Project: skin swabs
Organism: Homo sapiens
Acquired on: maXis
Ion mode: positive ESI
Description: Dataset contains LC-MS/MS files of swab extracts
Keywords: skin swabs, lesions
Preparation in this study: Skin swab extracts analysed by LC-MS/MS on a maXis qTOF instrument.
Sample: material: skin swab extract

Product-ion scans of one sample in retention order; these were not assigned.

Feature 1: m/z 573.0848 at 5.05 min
strong (>30%): 133.0878 571.3342 308.1261 369.1689 155.1026 200.1595 302.0714 385.0984 206.0556
medium (5-30%): 280.0834 134.0899 162.0281 377.1305 189.1645 451.4435 267.1472 202.1309 333.2060 301.1324 265.0994 385.6783 373.1685 141.0580 415.2484 472.9972 88.0485 228.1257 517.1607 554.5984 401.0518 287.1505 311.1223 570.3349 212.1281 469.5553 279.1835

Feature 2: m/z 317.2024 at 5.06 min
strong (>30%): 271.2054 253.1966 299.1995
medium (5-30%): 215.1430 215.1844 197.1313 272.2104 261.1525 243.2074 159.1150 254.1998 233.1136 211.1472 171.1158 243.1333 149.0956 300.2003 216.1441 173.1339 229.1927 219.1411 147.0802 255.2150 230.1884 121.1022 109.1014 227.1807 123.1163 262.1507 289.2183 271.2937 285.1824 299.2348 189.1245 302.1825 163.1165

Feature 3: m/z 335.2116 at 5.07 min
strong (>30%): 317.2103 271.2033 201.1646
medium (5-30%): 243.2091 289.2187 215.1471 333.2068 247.1678 253.1929 319.2156 318.2131 93.0723 145.1019 269.1894 276.1689 167.1056 147.1151 153.9984 141.1233 171.1205 273.1859 315.1927 175.1565 161.0884 297.1530 89.0577 149.0596
weak (<5%): 202.1752 315.2388 301.1897 273.2305 169.1050 163.0716 201.1281 305.9080 193.0676

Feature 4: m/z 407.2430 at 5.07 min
strong (>30%): 389.2419 121.0394
medium (5-30%): 390.2442 251.1972 212.2025 89.0607 198.7734 133.0985 277.2111 401.8042 391.2372 315.1949 333.2065 195.1345 105.0704 115.0368 289.1814 95.1019 167.1091 136.9253 367.2454 279.1897 139.0516 173.1260 291.1745 321.2365 369.1760
weak (<5%): 107.0839 233.1866 149.1275

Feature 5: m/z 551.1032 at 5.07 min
strong (>30%): 193.0472 89.0650 296.6824 385.0964 149.0278 549.3427 184.0494 237.0692 183.1778 124.0800 460.2263 189.0370 106.0505 199.1233 355.1761 281.1253 219.1218 285.1041 336.2141 212.2390 225.0946 297.0423 171.1174 328.1493 247.1357 338.2771 173.0811 436.2312 266.1622 191.0885 493.2331
medium (5-30%): 473.1389 228.9118 382.2195 113.0724 385.1277

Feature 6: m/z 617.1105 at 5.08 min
strong (>30%): 613.3618 140.0724 162.0382 176.1408 221.1433 600.4533 349.1950 193.0514 614.2988 615.4767 231.2487 133.0929 177.1149 189.0735 597.1639 237.0682 479.7516 582.1661 281.1007 265.1520 369.1454 553.1166 278.2182 611.3362 344.1126 368.1990 206.0648 373.2003 393.1866 611.0062 173.1035 227.1585 443.1488 159.1248 427.0807 435.2032

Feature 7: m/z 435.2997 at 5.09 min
strong (>30%): 417.3034 381.2798 399.2869 418.3040 101.0611
medium (5-30%): 382.2761 355.2605 433.2792 85.0652 163.1438 299.2368 229.1340 139.0493 173.1296 193.1225 175.1450 400.2888 195.1466 251.2065 177.1147 353.2863 265.1877 336.1290 397.2798 298.1474 187.1481 189.1679 401.3069 233.1431 301.1811 101.0939 87.0414 197.1319 234.1478 221.1813 167.0347

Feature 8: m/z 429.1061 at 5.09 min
strong (>30%): 385.0960 254.2483 193.0506 341.0672 237.0777
medium (5-30%): 386.1035 411.2911 177.1073 228.1252 241.0845 284.2442 360.0834 243.1762 245.1551 273.1511 382.3555 140.0699 342.0774 283.2195 321.2125 426.7386 85.0657 313.1833 314.1875 427.2493 194.0649 269.0476 301.1967 187.1474 427.2251 198.1309 280.1724 386.1793 270.0420 411.2527 403.1066

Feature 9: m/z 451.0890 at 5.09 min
strong (>30%): 217.0655 114.0933 399.2898 449.3158 417.3047 215.1495 449.2469 435.3159 210.1195 377.3470 415.1051 101.0592 212.2345 195.1431 435.3502 118.0846 425.3352 149.0101 227.1474 253.1915 413.2301 297.2425 392.2787 381.2796 269.1735 407.3347 213.1537 233.1000 238.2562 436.3109 242.1429 396.2448
medium (5-30%): 173.0925 407.2896 396.8843 431.1522

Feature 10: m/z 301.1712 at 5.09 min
strong (>30%): 255.1732 131.0828 147.0781
medium (5-30%): 256.1770 185.0573 185.0971 211.1485 299.3156 274.1522 247.2469 239.1746 255.2162 257.1998 272.2098 240.2287 109.0995 217.1525 297.1870 239.1461 212.1520 257.2198 107.0846 253.1931 256.7335 237.1633

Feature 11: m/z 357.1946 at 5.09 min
strong (>30%): 355.1847 148.1169 338.2728 339.2006 271.1991 355.2846 197.1393 132.0664 273.1495 181.1199 195.0755 316.1777 334.1072 187.0362 277.2203 93.0705 341.2489
medium (5-30%): 317.0963 311.7591 311.0378 215.0909 312.9689 354.3959

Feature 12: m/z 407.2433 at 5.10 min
strong (>30%): 389.2441 87.0449 121.0369 405.1725 391.2488 241.1312 212.2061 299.1706 236.1473 328.1903 405.2563 165.0760 151.1187
medium (5-30%): 329.1702 373.2801 310.3500 392.1893 271.1749 362.1555 263.9052 351.1622 371.2130 288.8848 113.0619 356.0372

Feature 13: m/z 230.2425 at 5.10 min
strong (>30%): 213.0828 212.2321 123.1209 174.0859 144.0005

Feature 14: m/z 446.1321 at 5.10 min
strong (>30%): 429.1202 444.3672
medium (5-30%): 175.1469 429.2980 444.2316 307.2548 191.0919 163.0700 161.1290 127.1463 428.2589 358.0233 235.1060 250.1591 397.2052 430.1228 386.0323 240.0312 341.0642 263.2432 119.0829 324.2039 265.1216 153.0897 341.1745 428.2794 409.1267 385.1258 177.0939 411.2932 384.1878 401.3020 431.1270 181.0860 412.2943 346.2506

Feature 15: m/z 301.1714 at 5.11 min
strong (>30%): 255.1750 202.1766 245.0748 255.2165 211.1493 214.0790 173.1321 237.1633 141.1267 109.1020 224.1142 257.2203 149.0572 282.2412 151.0894 267.2003 149.1298 199.1502 299.1611 177.0912 189.0873 283.2099 247.1766 213.1558 241.1604 236.8282 254.1565
medium (5-30%): 245.1492

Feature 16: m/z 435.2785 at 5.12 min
strong (>30%): 435.2846 417.2720
medium (5-30%): 228.1204 418.2805 121.0404 317.1900 101.0995 261.2284 161.1162 204.1472 243.1718 125.0946 304.2456 411.1522 399.2799 271.1428 133.0665 264.1673 169.1219 230.1317 139.1095 379.2524 240.2657 101.0605 279.2272 299.2419 193.0443 165.0886 353.2906 373.2463 181.0973
weak (<5%): 229.1257 390.1949 398.2678 417.2139 334.6510

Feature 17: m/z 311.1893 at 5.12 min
strong (>30%): 143.0104 98.9847
medium (5-30%): 221.1561 309.2127 247.1341 107.0938 280.1273 249.1642 267.1800 259.2035 143.0676 257.1469 217.1928 137.1317 291.1627 311.1851 293.2172 309.1126 252.9170 263.1988 292.9520 273.2211 203.1258 273.1854 295.1674 143.8633
weak (<5%): 241.1622

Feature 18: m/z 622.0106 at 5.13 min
strong (>30%): 281.1117 206.0624 558.0170 393.9607 228.1239 110.0341 487.1915 89.0596 191.9595 619.3970 534.2449 133.0844 369.1675 547.3390 194.0648 248.0002 546.3674 561.3458 381.1261 413.9680 417.0812 478.0102 307.1884 433.9776 193.0470 297.0328 466.6837 618.4145 353.9583 535.3032 293.1399 186.1070 500.3597 336.9601 180.0783 201.1168

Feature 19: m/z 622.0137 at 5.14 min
strong (>30%): 133.0852 331.9587 385.0936 620.3032 274.9272 620.3708 589.6041
medium (5-30%): 540.0212 287.0030 582.0157 191.1661 385.4517 558.0342 456.0101 199.1317 177.0967 335.2347 369.2296 572.2510 277.1451 487.2718 620.4242 295.0746 227.9219 279.0894 105.0872 249.1706 309.0999 603.4430 147.1028 193.0613 323.1822 492.7072 87.0420 289.0984 320.1568

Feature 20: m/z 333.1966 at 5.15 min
strong (>30%): 287.1986 271.2021 315.1981 99.0443 317.2107 280.2537 217.1340 154.9364 283.1673
medium (5-30%): 157.1006 251.1752 227.1471 199.1146 215.1314 251.1320 321.1868 229.1584 137.0930 251.2356 289.2195 270.2253 316.0723 119.0849 285.1716 295.2653 219.1359 239.1363 289.2447 275.1646 109.1006 299.1889 259.0891 121.0145 331.1692 277.0743 321.0014

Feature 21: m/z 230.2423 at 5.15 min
strong (>30%): 213.1187 190.9837 182.9641 212.2303 213.1896 211.1198

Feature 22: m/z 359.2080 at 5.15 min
strong (>30%): 357.2007 228.1178
medium (5-30%): 111.0510 133.1025 254.1721 254.2289 163.0668 111.1175 241.1961 255.2137 342.2691 302.2256 315.1939 188.0784 191.1368 340.2154 283.0815 297.1672 174.0676 241.1265 215.2027 357.2673 231.1361 343.2664 299.1599 301.2464 241.2190 230.1951 264.1539
weak (<5%): 135.0896

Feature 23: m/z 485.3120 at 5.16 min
strong (>30%): 89.0586 213.1263 282.1962 147.0999 305.1579 93.0708 483.2753 249.1516 250.1525 449.1151 241.0629 232.1762 429.2511 187.0804 272.2049 361.2945 403.1319 455.3092 421.3145 162.1022 177.1113 316.1642 317.2132 198.1431 354.2299 467.3191 269.1446 228.1979 469.3376 376.8169 133.0850 343.1090 199.1216 199.1497 265.1274 297.1924

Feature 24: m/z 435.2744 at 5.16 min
strong (>30%): 417.2720 121.0394
medium (5-30%): 127.1101 418.2700 199.1261 101.0608 228.1192 433.2484 233.1458 197.1327 109.0988 163.0699 397.1320 219.1690 131.1082 214.1137 363.2191 161.1315 269.2633 146.1051 159.1153 419.2969 82.9448 279.1959 387.9597 374.1930 387.9310 267.2085 427.2257 261.1454 433.0411 183.1143 281.1387 359.2272 371.2270 423.0883

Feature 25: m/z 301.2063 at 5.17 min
strong (>30%): 265.1153 224.0770 209.2074 299.1747 261.9005 253.1958 281.1425 191.1084 241.1912 232.1308 259.1710 107.0815 185.1310 231.1292 161.1341 283.1698 111.0631 123.1187 200.1550 281.1839 87.0863 208.8148 237.1769 245.1478
medium (5-30%): 211.1527 280.1356 255.2454 162.8230

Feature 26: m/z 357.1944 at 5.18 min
strong (>30%): 339.1931 317.2082
medium (5-30%): 355.2415 163.0807 228.1195 355.1601 225.1658 254.2539 257.1894 222.0865 254.1070 297.2348 211.0922 271.2063 237.1638 300.2349 245.1187 273.2135 352.9268 268.2615 271.8216 208.0936 355.2795

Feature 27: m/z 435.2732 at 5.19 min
strong (>30%): 417.2733 121.0403 418.2776
medium (5-30%): 171.1031 224.0822 298.2516 355.1541 280.2299 183.1792 405.1931 163.1480 198.1551 143.1124 327.1044 399.2641 249.1676 97.0980 139.0567 99.0787 357.2633 153.0898 243.1548 419.2628 319.1861 376.2285 314.1016 433.1992 174.1329 201.1649 267.0144 342.0953 389.2202 400.2616 165.1550 201.0744 257.1486

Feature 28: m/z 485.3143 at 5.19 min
strong (>30%): 147.1020 350.1853 439.2844 239.0977 219.1481 223.1337 476.7324 456.3131 139.1071 280.1022 483.3304 341.2385 363.2671 409.3146 468.3060 165.0854 464.1335 164.1497 339.2316 441.3370 243.0289 340.2060 427.2398 444.1445 464.3323 107.0850 183.1190 321.9525 325.1431 454.7089 313.1281 410.3134 455.1647 177.1606 204.1510 279.1317

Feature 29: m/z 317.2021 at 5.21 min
strong (>30%): 271.2064
medium (5-30%): 273.2194 272.2083 301.2184 253.1952 211.1494 299.2008 201.1609 255.2103 243.2054 109.0976 213.1569 281.1886 185.1302 131.0872 197.1323 229.1583 163.1272 145.0992 123.1168 161.0972 256.1809 275.1574 315.1814 213.1271 199.1469 254.2092 225.1227 291.2457 150.0460 229.1965 232.2310 139.1110 243.1349 133.1023 159.1156

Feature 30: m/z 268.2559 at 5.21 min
strong (>30%): 160.0484 178.0840 227.0863 236.0903 229.2215 113.0618 77.8757 123.1178 181.0876 209.1584 249.1797 125.0930 138.0298
medium (5-30%): 253.0497 251.1983

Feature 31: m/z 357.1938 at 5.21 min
strong (>30%): 339.1920 355.1859 115.0765 196.0934 169.1246 269.2574 179.1043 291.0651 277.2213 241.1995 109.0994 129.0651 304.2327 305.2152 339.1129 338.2292 287.1975 219.0713 274.2177 191.1497
medium (5-30%): 256.2130 75.0254 341.2453 320.2240 309.2330 341.8027

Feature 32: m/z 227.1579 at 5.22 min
strong (>30%): 209.1527 177.1285 135.1161 157.0976 214.1548 127.1391 187.1203 107.0848
medium (5-30%): 153.1294 209.1854 136.1177 154.1339 204.9603 193.1498 221.1493

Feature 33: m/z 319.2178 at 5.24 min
strong (>30%): 273.2231 301.2189 255.2097 271.2113 244.2207 245.2297 215.1327 274.2206 203.1492 111.1173
medium (5-30%): 206.1834 241.1998 317.2149 272.2029 169.0854 165.1283 227.1455 301.1510 301.1838 275.2479 215.1759 213.1736 243.0746 263.0583 303.1930 255.1247 213.1314 121.1088 253.1973 198.1325 294.0198 256.2176 214.1712 225.1179 245.1561 175.1443

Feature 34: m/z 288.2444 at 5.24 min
strong (>30%): 106.0859 228.2076
medium (5-30%): 227.2018 107.0934 178.1040 235.1464 159.1126 189.1621 199.8712 249.1807 231.1355 243.1716 185.1372

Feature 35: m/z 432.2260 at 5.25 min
strong (>30%): 415.2099 119.0844 417.2705 135.0816
medium (5-30%): 281.1374 416.2112 415.2878 120.0884 121.0379 416.2911 228.1216 369.2742 136.0840 249.1837 397.2753 261.1761 397.1985 219.1419 366.1576
weak (<5%): 417.2222 269.2178 86.0971 221.1632 286.1866 169.0999 430.2597 93.0309 133.0511 163.0928 103.0491 244.0824

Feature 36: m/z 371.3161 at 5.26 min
strong (>30%): 268.2636
medium (5-30%): 269.2646
weak (<5%): 85.0433

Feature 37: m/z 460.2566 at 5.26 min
strong (>30%): 415.2128
medium (5-30%): 119.0848 135.0845 416.2076 281.1456 415.1795 427.2806 127.0389 274.1778 217.1598 381.1906 142.9405 165.0862 228.1201 263.1938 397.2003 235.1215 175.1480 203.1409 97.0630 323.2057 268.2369 345.2539 365.2948 103.0549 139.0515 233.1162 408.2680 413.2930 364.1894 458.3029 291.2100 439.2754 399.2065 351.2094 441.1948

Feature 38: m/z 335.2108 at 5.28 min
strong (>30%): 271.2077 289.2137 301.2146 319.2241 273.2180 315.1945 149.0959 299.2021 193.1219 131.0620 333.2068 253.1970 287.1980 189.1293 333.1686 301.0767 281.2074 175.1369 155.0843 159.1179 241.1899
medium (5-30%): 319.2752 333.2400 289.1777 173.0992 291.2304 271.2424 288.2112 227.1716 109.0970 255.2208 150.0992 301.2892 326.9226 270.1904 167.1208

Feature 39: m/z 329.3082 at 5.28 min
strong (>30%): 268.2626
medium (5-30%): 269.2641

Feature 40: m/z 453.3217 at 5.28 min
strong (>30%): 235.1670 219.1764 218.1971 239.1509 249.1519 193.1979 280.2674 125.0967 189.1178 210.0809 223.1044 121.0986 89.0586 177.0873 281.1025 409.3109 119.0854 301.2277 245.1560 407.3293 191.1410 239.1684 397.2245 437.3059 312.0761 187.1478 451.2614 215.1745 415.2744 362.2827 220.1795 376.8240 298.2716 221.1824 109.0617 257.2298
